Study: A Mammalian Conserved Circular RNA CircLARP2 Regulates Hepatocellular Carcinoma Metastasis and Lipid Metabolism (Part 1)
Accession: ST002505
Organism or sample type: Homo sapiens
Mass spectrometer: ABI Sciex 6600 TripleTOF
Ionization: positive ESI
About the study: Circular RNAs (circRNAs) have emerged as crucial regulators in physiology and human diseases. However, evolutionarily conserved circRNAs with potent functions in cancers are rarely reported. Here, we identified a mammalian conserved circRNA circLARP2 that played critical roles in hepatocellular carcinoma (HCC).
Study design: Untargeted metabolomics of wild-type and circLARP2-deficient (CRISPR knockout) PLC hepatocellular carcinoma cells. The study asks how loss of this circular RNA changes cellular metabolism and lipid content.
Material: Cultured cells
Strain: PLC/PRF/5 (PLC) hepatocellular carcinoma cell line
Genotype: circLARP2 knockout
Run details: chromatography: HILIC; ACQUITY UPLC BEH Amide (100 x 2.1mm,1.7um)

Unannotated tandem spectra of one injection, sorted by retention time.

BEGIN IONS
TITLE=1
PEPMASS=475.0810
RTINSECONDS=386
167.972 10
185.128 3
198.972 19
238.033 3
260.024 100
END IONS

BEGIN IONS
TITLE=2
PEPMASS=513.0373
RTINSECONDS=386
167.983 5
198.974 5
198.988 3
214.949 19
260.026 16
276.001 100
451.976 3
513.031 13
END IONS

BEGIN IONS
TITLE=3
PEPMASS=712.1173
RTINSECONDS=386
238.046 4
260.021 4
497.065 100
590.012 3
620.064 3
651.031 3
651.052 4
END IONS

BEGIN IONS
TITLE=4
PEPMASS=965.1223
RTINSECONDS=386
497.030 1
497.062 1
566.876 1
566.896 1
566.922 1
627.941 1
750.086 9
904.081 4
962.048 1
965.132 100
END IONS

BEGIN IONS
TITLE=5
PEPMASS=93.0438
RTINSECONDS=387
66.030 33
93.043 100
END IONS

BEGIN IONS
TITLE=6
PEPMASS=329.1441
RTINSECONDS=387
84.058 19
86.105 6
98.977 6
98.986 19
123.078 13
134.072 32
136.085 46
151.095 32
180.077 25
197.097 100
END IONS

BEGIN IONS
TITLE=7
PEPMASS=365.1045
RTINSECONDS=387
150.050 100
188.051 75
200.041 75
203.058 50
295.059 50
305.080 75
305.092 100
321.159 50
347.087 100
347.103 100
END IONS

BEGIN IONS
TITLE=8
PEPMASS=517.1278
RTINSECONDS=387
104.106 27
221.020 20
260.015 3
280.083 100
405.211 3
END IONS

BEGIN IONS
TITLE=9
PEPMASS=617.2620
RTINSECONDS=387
86.099 3
224.097 2
238.031 2
238.042 2
242.114 2
254.018 2
260.017 2
289.076 2
497.055 3
617.261 100
END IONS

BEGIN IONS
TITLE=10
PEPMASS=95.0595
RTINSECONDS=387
68.056 100
95.059 100
END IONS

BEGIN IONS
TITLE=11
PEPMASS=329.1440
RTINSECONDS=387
44.046 5
84.051 20
119.054 10
123.074 15
134.077 35
136.087 33
151.097 52
180.077 15
197.103 100
293.121 10
END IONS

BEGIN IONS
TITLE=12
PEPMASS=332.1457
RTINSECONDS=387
57.034 3
60.077 5
75.048 5
86.099 26
98.987 5
104.104 100
125.000 23
166.056 8
184.078 18
197.099 5
END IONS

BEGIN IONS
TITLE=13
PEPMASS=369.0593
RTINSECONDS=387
70.063 6
152.975 12
152.987 6
167.969 6
167.987 12
170.002 100
252.044 12
264.046 12
264.064 17
279.056 12
END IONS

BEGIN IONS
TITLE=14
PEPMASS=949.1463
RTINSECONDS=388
550.914 8
550.947 3
611.980 8
673.035 3
734.025 5
734.097 45
888.027 3
888.077 5
888.102 8
949.160 100
END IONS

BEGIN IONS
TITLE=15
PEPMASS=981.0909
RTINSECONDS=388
582.863 3
582.893 3
643.909 3
643.948 3
734.089 6
766.038 6
766.073 6
920.030 9
920.086 6
981.097 100
END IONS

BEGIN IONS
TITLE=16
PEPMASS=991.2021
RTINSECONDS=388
104.104 1
517.104 2
517.136 4
734.086 4
734.120 2
754.168 6
762.169 2
988.069 2
988.153 2
991.198 100
END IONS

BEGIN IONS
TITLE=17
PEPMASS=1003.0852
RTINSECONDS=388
513.016 2
750.086 15
750.113 8
766.030 5
766.065 3
766.093 5
766.108 3
991.167 3
991.221 3
1003.095 100
END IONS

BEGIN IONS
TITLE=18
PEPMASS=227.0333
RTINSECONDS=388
42.037 33
70.068 33
76.040 33
83.057 33
84.083 67
105.994 100
110.073 100
124.008 100
124.083 100
224.116 67
END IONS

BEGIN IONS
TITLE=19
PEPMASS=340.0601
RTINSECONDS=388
85.039 25
105.981 25
110.066 50
112.035 50
113.034 25
131.048 50
146.026 75
162.020 75
177.030 50
177.039 100
END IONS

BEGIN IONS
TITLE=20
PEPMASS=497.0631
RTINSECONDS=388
167.981 16
185.988 2
198.982 19
220.945 2
242.013 2
259.216 4
260.022 100
423.040 4
436.008 6
436.035 6
END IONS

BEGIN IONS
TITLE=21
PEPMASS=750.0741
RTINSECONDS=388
260.026 5
275.999 12
497.075 41
513.044 40
689.017 5
689.046 4
689.072 4
734.097 4
747.710 4
750.067 100
END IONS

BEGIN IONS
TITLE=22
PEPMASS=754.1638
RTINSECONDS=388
104.103 6
221.005 12
280.095 100
497.053 6
497.072 12
517.120 19
517.152 19
599.044 6
END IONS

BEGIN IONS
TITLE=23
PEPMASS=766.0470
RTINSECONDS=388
275.992 19
276.001 9
291.068 9
291.965 19
291.982 38
292.004 9
513.041 100
528.976 9
529.002 28
529.031 38
END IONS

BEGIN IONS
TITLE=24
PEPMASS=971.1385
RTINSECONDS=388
260.040 1
497.053 1
734.101 3
734.120 4
734.177 1
910.079 1
910.105 1
968.077 1
968.152 1
971.145 100
END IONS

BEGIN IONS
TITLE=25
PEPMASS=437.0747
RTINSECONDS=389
136.059 8
198.974 15
200.038 100
200.063 15
260.021 23
376.041 8
END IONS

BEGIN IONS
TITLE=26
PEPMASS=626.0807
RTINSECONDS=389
70.062 15
276.008 15
389.057 85
409.969 100
412.896 15
428.264 15
470.996 59
626.080 73
END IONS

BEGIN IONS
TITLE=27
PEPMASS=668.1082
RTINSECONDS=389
136.066 100
227.027 25
227.052 12
321.033 12
321.053 25
330.047 12
330.062 25
339.060 19
403.047 19
515.042 12
END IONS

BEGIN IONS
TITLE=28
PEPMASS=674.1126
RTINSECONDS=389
136.064 13
200.048 13
260.024 26
280.097 26
437.077 100
437.089 26
497.059 26
497.090 26
538.967 39
538.986 26
END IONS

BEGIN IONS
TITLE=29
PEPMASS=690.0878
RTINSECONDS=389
200.034 9
260.012 18
260.033 18
276.004 18
437.077 27
453.025 18
453.055 45
475.104 18
555.051 100
690.090 81
END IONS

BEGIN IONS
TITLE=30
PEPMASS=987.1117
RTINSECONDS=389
497.059 4
593.287 2
734.047 2
734.070 5
734.104 5
734.146 2
750.051 7
750.086 5
750.113 4
987.119 100
END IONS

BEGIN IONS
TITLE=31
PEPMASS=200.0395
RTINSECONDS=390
77.034 50
84.079 50
85.028 50
98.970 100
98.980 50
99.963 50
110.069 100
117.948 50
137.089 50
200.040 50
END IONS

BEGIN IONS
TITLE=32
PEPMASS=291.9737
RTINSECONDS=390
163.073 100
END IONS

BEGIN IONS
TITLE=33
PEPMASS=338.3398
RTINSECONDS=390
57.064 33
81.075 33
95.084 33
97.103 33
104.111 67
114.093 33
137.058 33
146.985 100
END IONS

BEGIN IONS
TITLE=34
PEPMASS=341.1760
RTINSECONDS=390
70.067 14
181.099 11
192.079 100
193.062 27
209.104 46
234.082 99
276.104 11
306.104 18
324.110 14
324.130 11
END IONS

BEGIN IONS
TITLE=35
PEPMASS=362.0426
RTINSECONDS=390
70.062 50
86.093 75
158.082 50
175.120 75
200.040 75
216.117 50
232.998 100
285.008 50
344.073 75
362.047 50
END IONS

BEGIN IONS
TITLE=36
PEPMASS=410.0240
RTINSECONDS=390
70.062 16
118.021 16
126.049 47
136.057 100
138.048 16
144.064 31
176.989 16
312.051 62
312.066 31
330.044 31
END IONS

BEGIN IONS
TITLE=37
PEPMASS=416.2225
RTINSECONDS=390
85.100 35
101.067 35
116.069 35
158.089 53
175.109 53
175.124 53
242.111 35
269.120 53
399.225 35
416.221 100
END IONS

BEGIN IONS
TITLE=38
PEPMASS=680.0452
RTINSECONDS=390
350.986 46
374.029 17
392.023 11
412.939 11
430.938 11
430.976 11
526.961 11
526.993 11
545.009 55
680.042 100
END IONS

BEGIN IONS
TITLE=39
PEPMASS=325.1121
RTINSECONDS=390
184.967 100
END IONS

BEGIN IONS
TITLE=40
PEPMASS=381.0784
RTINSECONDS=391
162.010 33
180.009 33
182.021 67
208.109 33
264.064 33
276.081 33
291.075 33
293.095 33
305.087 33
365.096 100
END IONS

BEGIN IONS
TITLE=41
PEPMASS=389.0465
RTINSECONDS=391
104.107 23
129.053 23
187.974 11
189.987 11
233.977 57
235.987 100
251.003 23
252.095 11
389.043 34
END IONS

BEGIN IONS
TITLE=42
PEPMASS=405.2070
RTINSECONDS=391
115.079 37
158.094 55
165.071 37
175.115 55
175.128 37
219.094 37
251.973 73
259.145 73
285.100 73
405.211 100
END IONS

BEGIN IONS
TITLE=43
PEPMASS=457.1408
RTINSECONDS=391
104.106 27
198.966 9
200.038 9
221.024 45
260.012 9
280.066 9
280.088 100
337.140 9
360.186 9
END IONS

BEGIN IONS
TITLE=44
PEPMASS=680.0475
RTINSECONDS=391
238.964 6
332.976 6
351.001 38
374.029 17
412.956 11
430.958 11
430.985 11
526.999 11
544.993 73
680.049 100
END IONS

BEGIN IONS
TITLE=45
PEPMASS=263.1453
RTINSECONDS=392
109.024 50
144.059 50
203.104 50
204.091 50
221.128 50
246.121 100
263.144 50
END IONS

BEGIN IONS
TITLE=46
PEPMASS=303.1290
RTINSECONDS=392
132.076 100
184.068 100
197.099 100
303.125 100
END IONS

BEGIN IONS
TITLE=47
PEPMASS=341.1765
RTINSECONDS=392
155.082 15
180.109 15
192.079 100
193.060 30
200.040 23
209.110 38
234.078 38
276.097 23
306.109 23
306.124 23
END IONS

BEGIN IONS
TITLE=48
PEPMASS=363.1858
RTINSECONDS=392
60.045 50
70.065 100
112.089 100
130.046 50
143.027 50
151.095 50
217.124 100
266.098 100
361.192 100
363.182 100
END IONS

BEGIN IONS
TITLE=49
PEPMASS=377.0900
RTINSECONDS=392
200.040 100
END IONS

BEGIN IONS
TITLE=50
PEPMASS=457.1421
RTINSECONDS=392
86.093 14
104.103 58
198.974 43
198.986 14
200.042 29
221.014 58
280.095 100
457.141 14
END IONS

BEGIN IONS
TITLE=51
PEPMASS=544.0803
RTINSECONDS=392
70.061 20
136.053 40
136.059 100
169.129 20
184.068 20
197.127 20
200.034 40
348.067 60
428.038 20
526.216 20
END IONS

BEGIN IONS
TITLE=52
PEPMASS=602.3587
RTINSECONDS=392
70.063 10
104.051 7
260.024 10
280.102 7
326.127 7
532.303 7
532.323 10
554.224 7
571.325 13
602.364 100
END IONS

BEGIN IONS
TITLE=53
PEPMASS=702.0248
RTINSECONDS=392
212.140 14
280.097 14
350.981 27
350.996 14
374.002 14
374.030 14
374.049 14
523.274 14
602.368 14
702.031 100
END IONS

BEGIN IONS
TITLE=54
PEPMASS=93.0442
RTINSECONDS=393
93.049 100
END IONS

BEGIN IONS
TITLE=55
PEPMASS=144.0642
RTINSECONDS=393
45.028 100
END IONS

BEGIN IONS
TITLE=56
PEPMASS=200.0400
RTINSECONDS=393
70.059 50
95.060 50
98.972 100
110.070 50
129.102 50
137.082 50
165.073 50
END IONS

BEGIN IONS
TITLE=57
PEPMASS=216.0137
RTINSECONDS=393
44.048 100
84.060 23
98.980 23
98.990 12
END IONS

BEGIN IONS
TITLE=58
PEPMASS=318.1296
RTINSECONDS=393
151.045 100
186.080 50
END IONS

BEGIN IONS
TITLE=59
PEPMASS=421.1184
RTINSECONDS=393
108.044 50
116.069 50
130.041 50
130.051 50
136.040 50
177.024 50
215.050 50
235.064 50
391.097 100
391.119 100
END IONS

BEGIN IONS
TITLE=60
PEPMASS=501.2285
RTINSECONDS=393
70.059 33
70.067 100
104.051 33
155.082 33
242.094 33
242.114 33
260.128 67
317.155 100
317.173 33
404.163 67
END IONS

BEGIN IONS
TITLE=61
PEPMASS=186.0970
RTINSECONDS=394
81.047 52
82.049 17
123.066 100
124.067 17
END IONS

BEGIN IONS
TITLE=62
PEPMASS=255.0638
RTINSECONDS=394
84.038 100
84.046 100
108.006 50
110.072 50
123.047 50
126.020 50
130.051 50
164.040 50
167.992 50
END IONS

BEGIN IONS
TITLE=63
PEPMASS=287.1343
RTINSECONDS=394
70.067 100
242.042 67
242.052 33
END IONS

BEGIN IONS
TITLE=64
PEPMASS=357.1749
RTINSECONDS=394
59.067 33
70.060 33
70.069 33
116.066 100
136.061 33
155.092 67
185.092 33
END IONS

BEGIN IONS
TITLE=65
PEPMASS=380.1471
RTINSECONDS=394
84.047 50
89.059 50
130.049 50
130.057 25
162.018 100
168.114 25
END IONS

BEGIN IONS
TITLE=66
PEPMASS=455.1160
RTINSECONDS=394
144.921 33
158.071 33
261.085 67
455.118 100
END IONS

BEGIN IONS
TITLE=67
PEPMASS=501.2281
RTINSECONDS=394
70.067 100
127.086 33
155.080 33
224.097 33
242.118 67
260.112 67
260.128 33
317.133 33
317.148 33
404.157 33
END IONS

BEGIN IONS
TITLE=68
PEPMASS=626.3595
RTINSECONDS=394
342.066 50
449.026 50
582.320 100
END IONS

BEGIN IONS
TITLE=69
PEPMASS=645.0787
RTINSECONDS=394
97.021 50
209.035 50
227.027 100
227.046 50
227.071 50
307.052 50
321.033 50
321.054 50
645.079 50
END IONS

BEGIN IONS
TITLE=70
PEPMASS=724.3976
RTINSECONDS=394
709.344 100
END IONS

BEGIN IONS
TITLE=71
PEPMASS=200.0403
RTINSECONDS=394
72.076 50
81.042 50
84.046 100
87.045 50
98.974 100
98.983 50
99.960 50
114.096 50
117.043 50
129.101 100
END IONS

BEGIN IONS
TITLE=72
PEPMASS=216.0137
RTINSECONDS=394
44.050 100
170.075 12
END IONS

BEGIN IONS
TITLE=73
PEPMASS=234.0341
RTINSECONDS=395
45.047 50
83.045 50
104.995 100
110.074 100
123.050 50
155.064 50
170.071 50
END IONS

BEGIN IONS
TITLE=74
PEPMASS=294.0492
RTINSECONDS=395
46.064 33
70.064 33
71.071 33
84.040 33
86.099 67
100.019 33
104.104 33
146.022 33
162.014 33
203.056 100
END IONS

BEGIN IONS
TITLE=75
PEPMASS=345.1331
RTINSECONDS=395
84.053 100
114.051 33
142.046 33
144.066 33
156.084 33
163.044 33
163.091 33
226.066 67
246.160 67
345.131 67
END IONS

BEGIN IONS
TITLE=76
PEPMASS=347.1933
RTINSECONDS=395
70.064 50
84.082 100
129.101 100
147.106 50
192.069 50
END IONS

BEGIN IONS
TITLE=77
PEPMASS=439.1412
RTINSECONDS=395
177.031 5
213.126 5
235.025 5
277.088 19
277.113 5
324.102 9
324.117 5
439.144 100
END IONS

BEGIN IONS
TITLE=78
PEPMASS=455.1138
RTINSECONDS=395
110.067 100
250.082 100
256.017 100
261.090 100
END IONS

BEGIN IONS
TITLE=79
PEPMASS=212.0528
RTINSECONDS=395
89.057 100
END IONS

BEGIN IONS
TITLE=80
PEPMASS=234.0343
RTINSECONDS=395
45.028 50
45.043 50
56.047 50
62.981 50
104.989 100
111.039 50
146.085 50
155.064 100
173.082 50
END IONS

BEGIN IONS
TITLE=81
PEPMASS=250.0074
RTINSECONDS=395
70.067 33
84.040 33
100.016 33
101.019 33
130.051 100
136.059 33
158.036 33
204.052 33
END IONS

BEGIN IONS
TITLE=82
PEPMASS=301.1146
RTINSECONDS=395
70.070 100
84.042 50
130.051 50
152.036 50
169.070 50
END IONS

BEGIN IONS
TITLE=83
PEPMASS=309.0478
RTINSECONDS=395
56.051 33
74.058 67
102.058 67
120.066 100
120.077 67
130.051 67
148.062 33
208.001 33
END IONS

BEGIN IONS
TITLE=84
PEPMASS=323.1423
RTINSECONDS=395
84.042 50
126.052 50
126.061 50
130.044 50
138.055 100
198.065 50
END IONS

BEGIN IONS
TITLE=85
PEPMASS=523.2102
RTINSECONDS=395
441.769 12
523.209 100
END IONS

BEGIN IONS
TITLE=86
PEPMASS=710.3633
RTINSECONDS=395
70.064 100
621.338 100
END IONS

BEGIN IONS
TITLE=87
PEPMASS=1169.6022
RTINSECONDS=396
1169.236 6
1169.356 12
1169.395 6
1169.428 6
1169.477 12
1169.496 12
1169.597 100
1169.746 12
1169.827 12
1170.039 6
END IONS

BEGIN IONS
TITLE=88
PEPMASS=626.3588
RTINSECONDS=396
200.035 8
216.024 8
355.210 8
582.302 8
626.353 100
END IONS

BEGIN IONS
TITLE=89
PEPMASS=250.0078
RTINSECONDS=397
76.037 50
84.040 50
97.027 100
100.020 50
101.023 100
116.016 50
130.049 50
136.057 50
147.029 50
162.021 50
END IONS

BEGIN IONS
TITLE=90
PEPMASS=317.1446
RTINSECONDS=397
70.064 100
143.116 50
END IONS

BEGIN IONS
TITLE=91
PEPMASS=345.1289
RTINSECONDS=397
84.057 67
91.056 33
100.045 33
110.067 33
114.055 67
148.047 33
163.085 33
226.060 33
244.079 100
257.111 33
END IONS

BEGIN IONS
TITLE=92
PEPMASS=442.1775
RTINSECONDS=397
226.062 100
239.084 100
239.093 100
244.085 100
309.148 33
345.132 100
345.150 100
425.242 33
END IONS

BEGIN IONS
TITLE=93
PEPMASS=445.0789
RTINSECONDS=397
160.029 50
175.120 50
195.992 50
237.999 50
256.015 100
256.031 50
324.973 50
427.180 100
END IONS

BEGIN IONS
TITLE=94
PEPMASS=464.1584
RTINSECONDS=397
217.058 50
261.069 100
261.090 50
END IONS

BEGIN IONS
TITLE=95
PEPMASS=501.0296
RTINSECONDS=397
70.064 50
113.032 50
260.103 50
260.139 50
289.019 100
289.041 100
307.020 50
317.145 100
386.975 50
404.160 50
END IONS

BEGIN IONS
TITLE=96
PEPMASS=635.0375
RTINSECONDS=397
70.069 15
249.039 59
249.057 29
329.008 44
329.041 29
408.988 73
409.008 29
523.000 44
523.032 44
635.032 100
END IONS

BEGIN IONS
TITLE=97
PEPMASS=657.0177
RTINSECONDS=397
86.095 25
350.986 75
430.964 25
480.119 50
480.143 25
496.965 25
544.970 25
657.022 100
END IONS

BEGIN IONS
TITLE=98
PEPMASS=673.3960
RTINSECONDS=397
672.969 13
673.294 25
673.341 25
673.381 97
673.407 100
673.443 25
END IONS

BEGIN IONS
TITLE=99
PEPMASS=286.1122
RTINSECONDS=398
73.032 50
81.032 50
84.038 50
85.028 50
86.065 50
103.035 50
125.021 50
136.085 100
137.091 100
197.046 100
END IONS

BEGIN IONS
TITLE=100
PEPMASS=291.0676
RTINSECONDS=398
84.044 100
130.043 100
144.061 100
162.077 100
187.049 100
273.114 100
END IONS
